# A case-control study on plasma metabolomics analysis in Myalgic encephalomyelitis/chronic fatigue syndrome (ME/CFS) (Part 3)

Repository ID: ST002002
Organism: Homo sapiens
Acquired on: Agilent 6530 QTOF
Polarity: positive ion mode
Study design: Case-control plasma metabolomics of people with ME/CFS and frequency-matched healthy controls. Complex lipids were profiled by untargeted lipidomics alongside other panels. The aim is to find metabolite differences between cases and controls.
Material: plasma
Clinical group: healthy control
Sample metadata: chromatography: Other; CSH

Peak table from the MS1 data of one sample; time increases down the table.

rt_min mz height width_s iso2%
4.02 748.037 2.9e3 36 -
4.02 239.146 2.8e3 3 -
4.03 551.928 4.8e3 39 -
4.03 302.145 3.5e3 5 -
4.03 255.233 6.6e3 13 -
4.03 453.477 5.9e3 3 -
4.05 272.265 2.8e3 4 -
4.06 338.091 5.9e3 28 -
4.07 166.104 2.7e3 4 -
4.08 133.141 6.7e3 94 -
4.08 413.267 2.9e3 11 -
4.08 750.552 2.4e3 10 -
4.09 138.126 4.2e3 14 -
4.10 120.089 2.4e3 5 -
4.11 267.256 5.1e3 7 -
4.11 399.345 4.8e3 12 -
4.11 484.468 3.2e3 14 -
4.11 242.228 3.1e3 5 -
4.11 138.906 2.8e3 18 -
4.12 230.139 5.8e3 25 -
4.12 426.200 5.2e3 31 -
4.12 153.136 2.7e3 2 -
4.13 300.147 6.6e3 15 -
4.13 242.122 4.2e3 9 -
4.13 214.091 3.1e3 8 -
4.13 199.172 2.5e3 2 -
4.13 493.405 3.5e3 2 -
4.13 533.908 3.1e3 15 -
4.13 254.241 2.7e3 14 -
4.14 570.442 8.5e3 4 -
4.14 267.252 5.5e3 19 -
4.15 548.462 3.0e3 9 -
4.16 739.515 5.7e3 5 -
4.17 697.525 5.2e3 4 -
4.17 781.501 4.3e3 5 -
4.17 228.106 4.0e3 15 -
4.17 755.491 3.2e3 3 -
4.18 800.409 9.0e3 4 70
4.18 464.384 3.5e3 4 -
4.18 740.531 3.6e3 6 -
4.18 352.106 2.5e3 10 -
4.19 275.273 4.6e3 11 -
4.19 230.138 4.6e3 8 -
4.19 524.877 2.6e3 6 -
4.19 151.097 2.6e3 6 -
4.20 522.463 9.3e3 3 -
4.21 242.223 3.6e3 13 -
4.21 536.911 2.7e3 6 -
4.21 272.263 2.7e3 3 -
4.22 435.336 5.5e3 3 -
4.22 536.478 4.5e3 5 -
4.22 538.366 3.6e3 2 -
4.23 804.552 7.3e3 6 46
4.23 350.256 3.3e3 5 -
4.24 560.513 8.2e3 6 -
4.24 533.907 3.9e3 6 -
4.24 340.358 3.4e3 2 -
4.25 778.541 7.9e3 4 -
4.25 534.452 5.1e3 5 -
4.25 302.146 3.1e3 31 -
4.26 723.541 1.0e4 4 12
4.26 495.343 1.0e4 5 -
4.26 366.367 6.2e3 3 -
4.26 548.925 4.3e3 20 -
4.26 447.347 3.9e3 16 -
4.26 413.266 3.4e3 30 -
4.26 592.947 3.4e3 11 -
4.26 537.328 2.9e3 3 -
4.26 206.090 2.8e3 6 -
4.26 545.926 2.8e3 8 -
4.27 488.429 3.0e3 5 -
4.27 783.503 2.7e3 3 -
4.27 561.515 2.4e3 6 -
4.27 162.118 2.9e3 6 -
4.27 545.935 2.9e3 10 -
4.27 869.651 2.9e3 3 -
4.28 599.502 6.4e3 4 -
4.28 600.506 4.3e3 3 -
4.29 766.541 4.1e3 5 -
4.29 151.093 3.1e3 5 -
4.29 859.530 2.8e3 4 -
4.29 765.548 2.6e3 8 -
4.29 390.285 2.5e3 11 -
4.31 429.372 3.8e3 7 -
4.31 826.421 3.1e3 5 -
4.31 548.478 2.9e3 13 -
4.31 535.481 2.8e3 3 -
4.32 534.464 3.5e3 3 -
4.32 239.151 2.8e3 4 -
4.32 614.419 2.8e3 6 -
4.32 427.379 2.6e3 7 -
4.32 323.198 2.5e3 7 -
4.32 748.044 2.4e3 6 -
4.33 854.567 3.1e3 3 -
4.34 435.321 6.7e3 16 -
4.34 338.092 5.0e3 18 -
4.35 575.501 6.9e3 4 -
4.35 576.509 5.0e3 2 -
4.35 805.552 2.7e3 5 -
4.36 798.567 4.3e3 4 -
4.36 533.902 2.9e3 12 -
4.36 447.353 2.6e3 7 -
4.37 677.559 6.7e3 3 -
4.37 493.408 4.6e3 27 -
4.37 188.055 8.7e3 59 -
4.37 303.307 5.6e3 46 -
4.37 440.216 4.4e3 7 -
4.37 250.987 3.0e3 12 -
4.37 239.149 2.6e3 4 -
4.38 462.147 7.9e3 4 32
4.38 534.453 3.0e3 5 -
4.38 381.288 2.4e3 9 -
4.38 491.392 2.4e3 6 -
4.39 728.579 4.7e3 7 -
4.39 269.249 2.9e3 12 -
4.40 352.248 3.2e3 23 -
4.40 560.949 2.7e3 13 -
4.40 383.326 2.4e3 17 -
4.41 255.235 6.7e3 42 -
4.41 267.254 5.2e3 29 -
4.41 502.823 2.7e3 5 -
4.42 716.230 4.0e3 3 43
4.42 283.261 3.7e3 6 -
4.42 272.260 3.1e3 3 -
4.42 359.312 2.6e3 3 -
4.43 727.574 8.2e3 6 22
4.43 178.121 5.3e3 23 -
4.43 199.173 2.5e3 9 -
4.43 832.579 2.4e3 2 -
4.44 774.563 1.0e4 5 -
4.44 228.208 7.7e3 63 -
4.44 206.089 2.5e3 3 -
4.44 795.517 2.5e3 4 -
4.46 753.532 6.1e3 4 -
4.46 153.138 3.5e3 4 -
4.46 924.016 2.9e3 41 -
4.47 453.228 7.1e3 26 -
4.47 814.425 3.8e3 5 94
4.47 275.276 4.6e3 21 -
4.47 440.218 3.7e3 7 -
4.48 721.582 4.1e3 6 -
4.49 618.513 5.7e3 11 -
4.49 242.121 3.9e3 23 -
4.49 352.107 2.6e3 9 -
4.49 805.551 2.5e3 3 -
4.50 576.496 3.2e3 8 -
4.50 136.068 2.9e3 6 -
4.50 390.283 2.5e3 5 -
4.51 531.407 5.7e3 5 -
4.51 464.384 4.3e3 17 -
4.51 614.410 3.6e3 44 -
4.51 548.930 3.6e3 5 -
4.51 632.530 3.2e3 9 -
4.52 240.227 9.7e3 62 -
4.52 686.180 2.9e3 4 -
4.52 125.104 9.4e3 24 -
4.54 792.554 8.5e3 5 -
4.54 430.373 3.8e3 12 -
4.55 205.189 4.6e3 66 -
4.55 626.214 3.9e3 3 -
4.56 214.193 7.9e3 43 -
4.56 135.083 7.2e3 69 -
4.56 648.526 5.0e3 6 -
4.56 214.091 2.8e3 17 -
4.57 715.574 6.8e3 7 -
4.57 275.276 4.8e3 90 -
4.57 138.125 4.6e3 22 -
4.57 283.263 3.1e3 4 -
4.57 570.449 2.8e3 6 -
4.57 480.396 2.7e3 17 -
4.57 719.568 8.3e3 5 -
4.57 564.428 6.3e3 6 -
4.57 634.508 6.2e3 7 -
4.57 429.371 6.0e3 15 -
4.57 828.556 3.5e3 8 -
4.57 390.284 2.8e3 8 -
4.58 802.537 1.0e4 4 25
4.58 905.417 8.3e3 6 -
4.58 933.434 2.7e3 6 -
4.58 839.607 2.6e3 2 -
4.58 301.288 2.4e3 10 -
4.59 851.252 8.2e3 4 -
4.59 1282.362 5.0e3 4 85
4.59 228.106 4.4e3 21 -
4.59 860.494 4.1e3 4 79
4.59 886.512 4.1e3 6 -
4.59 352.247 3.0e3 10 -
4.59 965.375 2.9e3 4 -
4.59 908.414 2.9e3 5 -
4.59 615.418 2.7e3 10 -
4.59 1308.376 2.5e3 4 70
4.59 150.027 2.4e3 12 -
4.60 230.139 5.5e3 32 -
4.60 844.529 2.6e3 6 -
4.60 238.207 2.3e3 3 -
4.61 206.090 3.3e3 4 -
4.61 544.920 2.7e3 20 -
4.62 850.249 8.9e3 4 -
4.62 852.249 7.1e3 4 -
4.62 931.437 3.1e3 7 -
